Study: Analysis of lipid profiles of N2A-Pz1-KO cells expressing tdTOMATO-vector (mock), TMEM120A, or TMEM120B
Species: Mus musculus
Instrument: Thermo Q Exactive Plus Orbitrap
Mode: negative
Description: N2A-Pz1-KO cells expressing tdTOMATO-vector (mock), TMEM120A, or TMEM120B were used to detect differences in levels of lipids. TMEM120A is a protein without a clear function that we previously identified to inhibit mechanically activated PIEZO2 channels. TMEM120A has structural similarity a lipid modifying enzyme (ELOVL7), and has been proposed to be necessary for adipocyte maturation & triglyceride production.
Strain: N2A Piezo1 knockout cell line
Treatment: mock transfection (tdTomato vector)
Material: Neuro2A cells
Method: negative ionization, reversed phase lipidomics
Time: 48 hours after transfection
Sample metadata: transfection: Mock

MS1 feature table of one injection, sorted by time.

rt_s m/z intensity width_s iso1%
698 339.207 3.7e5 13 -
698 366.226 3.5e5 13 -
698 570.548 2.9e5 8 -
698 349.236 2.8e5 10 -
698 419.283 2.1e5 13 -
698 404.288 1.4e5 7 -
698 250.145 1.3e5 10 -
698 394.317 1.3e5 8 -
698 341.204 1.2e5 12 -
699 463.012 3.6e5 36 -
699 327.254 3.6e5 10 -
699 401.289 3.3e5 10 -
699 370.295 2.6e5 9 -
699 453.335 2.5e5 7 -
699 465.009 2.3e5 47 -
699 431.048 2.3e5 38 -
699 298.283 1.8e5 14 -
699 673.600 1.6e5 6 -
699 327.290 1.5e5 5 -
699 201.025 1.3e5 15 -
699 534.000 1.1e5 3 -
699 503.213 9.5e4 9 -
699 465.307 9.1e4 4 -
699 458.275 8.6e4 7 -
700 429.370 1.8e5 14 -
700 971.731 1.5e5 6 -
700 551.504 1.4e5 14 -
700 750.498 1.3e5 11 -
700 220.991 1.3e5 37 -
700 358.265 1.0e5 5 -
700 260.045 9.4e4 7 -
700 539.395 8.7e4 11 -
700 429.051 3.5e5 32 -
700 281.195 2.1e5 5 -
700 400.292 1.3e5 9 -
700 469.255 1.3e5 3 -
700 211.098 1.3e5 8 -
700 392.255 1.0e5 9 -
701 345.272 1.6e5 10 -
701 379.233 1.5e5 4 -
701 429.320 1.6e5 12 -
701 811.555 1.2e5 12 -
701 461.229 1.2e5 8 -
701 463.364 1.1e5 8 -
701 269.212 7.6e4 8 -
701 422.247 7.5e4 8 -
701 427.252 5.6e4 8 -
702 749.495 3.6e5 11 -
702 435.259 1.4e5 12 -
702 613.520 1.2e5 8 -
702 213.186 1.1e5 12 -
702 631.379 8.3e4 9 -
702 282.404 8.2e4 5 -
702 232.085 6.9e4 12 -
702 367.229 6.4e4 8 -
702 665.573 6.3e4 4 -
702 674.604 5.9e4 7 -
702 834.305 3.4e5 9 -
702 507.270 1.9e5 9 33
702 831.497 1.1e5 6 -
702 422.214 9.2e4 5 -
702 281.302 9.1e4 6 -
702 211.134 6.9e4 11 -
703 437.289 2.5e5 10 -
703 810.552 1.9e5 7 -
703 461.015 1.6e5 40 -
703 456.280 9.3e4 5 -
703 395.228 7.5e4 11 -
703 836.569 6.7e4 13 -
703 225.150 5.2e4 7 -
703 281.400 3.5e5 11 -
703 436.292 1.4e5 6 -
703 438.292 1.2e5 4 -
703 255.363 9.0e4 13 -
703 635.502 8.9e4 3 -
703 513.242 6.3e4 7 -
703 724.481 6.2e4 5 -
703 614.524 6.2e4 3 -
703 455.332 5.6e4 5 -
704 533.455 8.4e4 8 -
704 252.002 8.4e4 3 -
704 423.207 8.0e4 8 -
704 428.057 7.0e4 6 -
704 432.051 5.5e4 10 -
704 413.267 3.0e5 11 -
704 474.362 1.8e5 9 -
704 345.272 1.1e5 3 -
704 717.472 1.0e5 11 -
704 495.270 8.3e4 11 -
704 805.482 7.5e4 7 -
704 252.998 6.3e4 6 -
704 347.151 6.1e4 10 -
705 239.060 1.0e5 7 -
705 253.145 5.2e4 4 -
705 403.264 1.9e5 17 35
705 712.379 8.0e4 8 -
705 267.144 6.8e4 5 -
705 589.273 6.0e4 8 -
705 420.248 5.8e4 3 -
705 548.372 5.3e4 8 -
705 296.008 4.9e4 23 -
705 318.250 4.7e4 11 -
706 227.054 2.6e5 5 -
706 427.054 2.5e5 39 -
706 630.375 2.0e5 13 -
706 609.261 1.7e5 8 31
706 271.228 5.8e4 5 -
706 353.306 8.9e4 18 -
706 1016.756 5.5e4 5 -
706 258.240 5.0e4 6 -
707 355.285 1.4e5 12 -
707 691.265 4.8e4 6 -
707 254.221 4.8e4 13 -
708 281.097 9.5e4 9 -
708 399.252 9.3e4 27 -
708 595.398 8.4e4 9 -
708 241.217 2.1e5 26 -
708 465.431 1.2e5 9 34
708 330.270 8.5e4 12 -
709 217.003 3.4e5 19 -
709 498.970 1.0e5 23 -
709 927.539 7.5e4 13 -
709 495.442 6.9e4 5 -
709 958.529 6.5e4 7 62
709 223.007 5.4e4 22 -
709 589.520 5.1e4 13 -
709 375.273 3.2e5 10 22
709 320.268 8.8e4 6 -
709 877.529 8.7e4 8 -
709 434.259 5.0e4 10 -
709 525.488 4.9e4 7 -
710 218.032 4.0e5 2 -
710 374.277 2.0e5 10 -
710 226.058 1.6e5 15 -
710 323.220 6.7e4 18 -
710 515.258 6.4e4 11 -
711 319.264 2.8e5 12 -
711 433.255 1.9e5 9 -
711 791.489 1.2e5 13 40
711 583.245 9.3e4 23 -
711 299.006 6.9e4 25 -
711 580.362 5.9e4 5 -
711 329.270 5.6e4 9 -
711 876.525 1.8e5 11 -
713 313.191 6.4e4 13 -
713 388.029 6.2e4 3 -
713 469.353 6.0e4 10 -
713 205.050 4.9e4 6 -
715 371.277 9.5e4 9 -
715 404.256 5.3e4 11 -
715 611.502 5.0e4 9 -
715 720.444 4.8e4 12 -
716 309.271 2.7e5 10 -
716 369.301 1.6e5 13 29
716 359.265 5.8e4 11 -
716 638.440 2.5e5 12 -
716 234.976 5.2e4 24 -
716 365.223 5.1e4 11 -
717 369.282 3.0e5 12 22
717 403.252 1.9e5 13 -
717 865.506 9.8e4 14 58
717 553.273 8.4e4 7 -
717 451.283 6.6e4 9 -
717 392.242 6.5e4 9 -
717 693.473 5.9e4 16 -
718 217.003 3.1e5 3 -
718 343.241 6.6e4 12 -
718 412.292 3.4e5 11 -
718 390.271 2.4e5 10 14
718 471.270 2.0e5 11 25
718 639.444 9.9e4 11 -
718 368.285 9.8e4 9 24
719 475.364 2.2e5 9 -
719 591.403 1.0e5 12 -
719 902.541 1.0e5 11 50
719 835.264 9.1e4 11 -
720 664.456 3.7e5 12 42
720 377.267 1.9e5 12 24
720 708.483 1.4e5 12 42
720 358.283 8.2e4 8 -
720 743.488 7.8e4 20 -
720 224.023 8.2e4 27 -
721 720.491 2.2e5 15 -
721 536.372 1.6e5 11 -
721 291.007 1.1e5 25 -
721 817.505 6.6e4 12 53
721 746.460 8.2e4 11 40
721 476.367 5.7e4 12 -
722 357.280 2.5e5 12 -
722 403.343 1.3e5 10 27
722 482.254 1.1e5 12 -
722 449.042 9.7e4 20 -
723 204.036 1.3e5 32 -
723 285.035 2.8e5 26 -
723 801.492 6.0e4 11 68
724 227.054 3.8e5 22 -
724 450.324 5.9e4 9 -
724 387.026 3.4e5 24 -
724 217.003 3.0e5 10 -
724 206.007 1.2e5 18 -
725 475.030 7.2e4 19 -
725 551.032 6.0e4 19 -
725 261.024 4.7e4 17 -
725 721.494 6.5e4 11 -
725 478.318 5.8e4 15 -
725 477.322 4.7e4 5 -
726 822.552 8.2e4 9 -
726 607.421 7.3e4 7 40
727 226.058 1.9e5 14 -
727 469.029 1.3e5 19 17
727 373.010 8.8e4 21 -
727 265.048 8.5e4 18 -
727 835.592 7.8e4 7 -
727 644.391 7.7e4 6 -
727 367.039 1.7e5 25 18
727 306.027 8.2e4 24 -
727 280.979 5.6e4 23 -
727 867.521 4.8e4 10 61
728 643.439 4.7e4 3 -
729 562.388 3.9e5 14 -
729 780.542 3.0e5 13 -
729 855.507 1.5e5 6 -
729 611.277 1.3e5 4 -
729 443.066 2.0e5 18 -
729 509.286 1.9e5 3 -
729 437.275 1.1e5 2 -
729 415.284 9.3e4 2 -
729 326.188 8.6e4 28 -
730 368.242 3.8e5 20 -
730 470.254 1.4e5 18 -
730 477.027 1.3e5 23 -
730 402.308 1.2e5 3 -
730 643.489 1.0e5 3 -
730 620.415 1.0e5 5 -
730 821.523 8.6e4 2 -
730 587.502 8.4e4 2 -
730 387.296 3.1e5 13 -
730 563.391 1.8e5 8 -
730 430.339 1.6e5 3 -
730 488.895 1.6e5 2 -
731 634.441 2.0e5 6 -
731 441.069 1.4e5 11 -
731 394.271 2.6e5 5 -
731 342.226 1.8e5 4 -
731 445.354 1.6e5 3 -
732 346.280 2.5e5 7 -
732 512.244 2.3e5 4 -
732 383.317 2.2e5 3 -
732 482.756 2.2e5 4 -
732 465.307 2.1e5 5 -
732 425.276 1.5e5 3 -
732 403.304 3.6e5 8 -
732 260.045 2.8e5 8 -
732 561.486 2.0e5 8 -
733 283.132 2.9e5 7 -
733 793.505 2.6e5 14 -
733 430.871 2.5e5 6 -
733 232.047 2.1e5 5 -
733 540.507 2.6e5 13 -
734 330.273 3.9e5 9 -
734 1004.793 2.0e5 6 -
734 312.172 3.8e5 4 -
734 216.038 3.7e5 6 -
734 673.529 3.3e5 12 -
734 485.288 3.2e5 6 -
734 387.328 3.2e5 12 -
735 977.779 3.7e5 12 74
735 219.030 3.1e5 10 -
735 530.277 2.7e5 6 -
735 680.551 2.3e5 7 -
735 306.045 3.4e5 7 -
735 283.568 3.0e5 7 -
735 234.026 2.9e5 11 -
735 693.472 2.8e5 9 -
735 484.292 2.5e5 7 -
735 423.226 2.5e5 8 -
735 282.961 2.2e5 12 -
736 882.525 2.6e5 16 -
736 252.998 2.3e5 5 -
737 341.223 3.8e5 18 -
737 321.280 2.6e5 12 -
737 235.022 2.9e5 11 -
738 348.281 3.9e5 12 -
738 445.353 2.8e5 4 -
739 312.172 2.5e5 5 -
739 227.202 2.4e5 5 -
739 402.308 2.4e5 8 -
739 915.601 2.1e5 7 -
739 463.011 2.0e5 8 -
739 283.134 2.0e5 8 -
739 450.245 1.8e5 11 -
739 363.252 1.7e5 18 -
739 801.492 1.3e5 8 -
740 305.249 2.5e5 6 -
740 490.892 2.2e5 7 -
741 795.520 3.0e5 7 -
741 697.538 2.6e5 6 -
741 372.301 2.6e5 12 -
741 566.524 2.6e5 5 -
741 394.271 2.6e5 4 -
741 423.226 2.4e5 8 -
741 430.339 2.2e5 5 -
741 428.286 1.9e5 5 -
741 530.277 1.9e5 5 -
741 449.277 1.8e5 4 -
741 471.369 1.7e5 6 -
741 429.051 1.4e5 8 -
741 616.537 3.2e5 7 -
741 359.296 2.4e5 15 -
741 242.176 2.3e5 7 -
741 477.380 1.9e5 3 -
741 369.301 1.9e5 12 -
741 347.253 1.6e5 4 -
741 634.441 1.4e5 5 -
741 470.254 1.3e5 6 -
741 397.332 1.3e5 5 -
742 443.066 2.1e5 10 -
742 901.525 2.0e5 7 -
742 260.045 1.8e5 4 -
742 477.027 1.7e5 27 -
742 745.606 1.6e5 9 -
742 561.486 1.3e5 6 -
742 465.009 1.7e5 13 -
742 422.262 7.3e4 5 -
743 721.504 3.0e5 16 -
743 759.521 2.0e5 13 47
743 595.558 1.4e5 9 -
743 463.244 1.7e5 4 -
743 437.274 1.5e5 6 -
743 698.541 1.2e5 3 -
744 915.524 3.1e5 9 -
744 939.524 2.9e5 8 48
744 257.239 1.2e5 5 -
744 367.238 1.2e5 3 -
744 370.301 2.3e5 12 -
744 482.254 1.2e5 7 -
744 343.220 1.0e5 4 -
744 425.223 9.7e4 4 -
745 387.296 2.6e5 10 -
745 509.286 1.6e5 9 -
745 220.991 1.0e5 5 -
745 834.305 1.4e5 6 -
745 932.284 1.4e5 4 -
745 769.616 1.3e5 7 -
745 269.212 1.2e5 15 -
745 833.042 1.0e5 6 -
746 338.239 1.0e5 10 -
746 827.507 9.2e4 8 -
746 441.253 6.8e4 3 -
746 1046.802 6.7e4 4 -
746 321.280 6.6e4 6 -
746 286.275 1.7e5 2 -
746 828.481 7.9e4 10 -
746 760.552 7.6e4 11 -
746 822.537 6.5e4 4 -
747 473.286 2.1e5 9 -
747 611.277 1.3e5 8 -
747 827.558 1.0e5 8 -
747 523.325 7.7e4 8 -
747 538.492 7.5e4 13 -
747 591.289 6.5e4 5 -
747 432.868 6.5e4 5 -
747 386.277 6.1e4 12 -
747 434.311 4.9e4 3 -
747 217.003 2.6e5 42 -
747 373.293 1.5e5 8 -
747 343.266 1.3e5 11 -
747 910.568 1.1e5 8 -
747 431.048 9.9e4 14 -
747 419.283 9.6e4 8 -
747 750.530 8.5e4 3 -
747 655.587 8.3e4 6 -
747 582.367 7.1e4 17 -
747 362.280 5.9e4 6 -
748 495.303 2.6e5 10 42
748 720.916 1.9e5 6 107
748 232.975 8.8e4 5 -
748 478.031 5.6e4 4 -
748 758.618 5.6e4 10 -
748 327.180 5.4e4 30 -
748 373.313 2.0e5 11 -
748 471.262 1.0e5 2 -
748 597.563 8.2e4 7 -
748 1190.792 7.0e4 8 -
748 989.541 6.9e4 8 -
748 728.605 5.9e4 11 -
748 347.151 4.7e4 5 -
749 782.500 3.7e5 11 51
749 1179.738 3.1e5 7 58
749 285.035 1.7e5 24 -
749 537.488 1.7e5 10 -
749 283.417 1.6e5 16 -
749 381.337 1.5e5 12 -
749 383.317 1.2e5 12 -
749 581.364 1.2e5 10 -
749 211.098 8.8e4 8 -
749 551.337 8.0e4 7 -
749 453.298 7.0e4 5 -
749 315.254 6.1e4 15 -
749 372.317 5.4e4 5 -
